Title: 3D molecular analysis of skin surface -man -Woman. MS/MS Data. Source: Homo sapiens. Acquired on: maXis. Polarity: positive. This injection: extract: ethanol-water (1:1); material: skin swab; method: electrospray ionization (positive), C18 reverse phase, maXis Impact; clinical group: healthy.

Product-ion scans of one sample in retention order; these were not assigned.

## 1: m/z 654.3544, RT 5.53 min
147.076  613
207.091  613
222.149  742
301.196  677
317.171  838
339.125  855
349.090  645
350.236  597
372.904  1000
401.222  677
407.213  661
440.220  645
463.235  726
469.261  597
493.247  661
496.218  774
511.295  597
541.175  726
541.231  709
563.265  677
566.311  645
585.348  645
594.984  709
607.184  742
621.331  984
635.376  645
637.384  597
651.374  806

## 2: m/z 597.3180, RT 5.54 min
98.108  79
111.081  67
142.866  70
155.110  78
167.080  72
169.979  96
211.114  75
227.125  70
290.114  62
324.041  64
338.901  72
389.233  70
395.211  73
411.238  84
471.717  75
480.245  75
480.529  85
485.300  70
564.294  73
577.314  78
579.348  67
581.284  81
582.096  70
583.304  75
594.387  84
595.197  68
595.332  129
597.325  1000

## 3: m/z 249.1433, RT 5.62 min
102.111  745
135.060  883
175.111  980
205.065  686
207.132  1000
212.751  667
212.786  588
212.829  294
212.859  137
212.986  255
233.814  824
247.078  667

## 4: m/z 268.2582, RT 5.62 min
125.059  338
227.088  477
246.140  391
251.203  225
252.229  159
259.805  278
260.277  79
268.260  1000

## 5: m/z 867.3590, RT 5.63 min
146.975  90
180.063  88
295.095  78
320.098  84
329.167  96
343.235  84
346.780  80
352.344  115
385.030  102
401.078  86
419.236  84
450.316  82
451.275  90
453.165  1000
454.161  346
455.174  277
455.218  80
456.180  139
459.281  90
562.164  107
584.327  102
623.406  98
645.352  90
742.304  90
828.427  90
851.356  92
864.993  88
865.504  90

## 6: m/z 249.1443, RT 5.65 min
112.111  584
123.044  477
145.106  831
153.880  661
161.131  661
169.051  630
205.065  646
208.149  400
249.142  1000

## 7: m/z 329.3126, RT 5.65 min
76.012  90
122.059  88
155.093  126
157.027  72
167.103  79
183.139  65
183.889  45
185.943  34
187.017  38
221.807  88
239.152  74
241.822  65
267.734  153
268.263  1000
269.169  81
269.270  247
269.313  101
270.265  88
271.299  29
272.126  65
275.231  65
280.099  90
283.802  45
287.280  52
293.985  36
310.271  79
327.148  72
329.316  290

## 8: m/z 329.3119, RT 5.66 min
99.043  97
99.069  51
113.142  92
154.128  111
157.134  65
187.082  81
189.118  116
190.091  81
196.073  76
211.077  135
250.301  81
259.077  108
263.194  78
267.132  111
268.264  1000
269.265  291
270.272  100
285.186  94
286.283  148
295.208  78
299.206  116
327.158  129

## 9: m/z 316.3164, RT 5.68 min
90.942  500
141.089  820
149.058  1000
201.097  500
205.131  800
217.087  600
225.086  680
233.954  580
237.063  960
243.139  780
255.222  520
269.078  660
270.163  300
276.911  640
277.179  600
282.276  720
283.193  640
295.027  740
296.290  940
299.309  720
299.877  160
300.726  340
314.087  580
314.207  740
314.334  800

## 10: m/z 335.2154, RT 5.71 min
123.042  250
149.135  221
157.015  227
158.968  192
171.102  192
196.790  244
221.156  238
224.143  151
234.947  326
317.213  314
333.199  302
335.218  1000

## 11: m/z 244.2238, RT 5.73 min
75.061  204
118.991  219
135.054  189
141.913  219
149.052  99
179.129  179
183.168  179
197.187  219
202.119  194
204.928  129
205.131  269
205.159  179
224.096  30
226.216  234
227.195  209
228.205  214
244.227  1000

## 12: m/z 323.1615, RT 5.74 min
115.057  634
129.079  268
135.120  268
152.088  274
156.096  242
176.081  196
185.083  203
200.191  294
229.114  229
241.088  307
252.099  196
258.162  274
266.196  196
267.255  288
285.273  196
291.190  268
303.285  274
303.670  288
321.108  1000
321.163  314
321.193  542
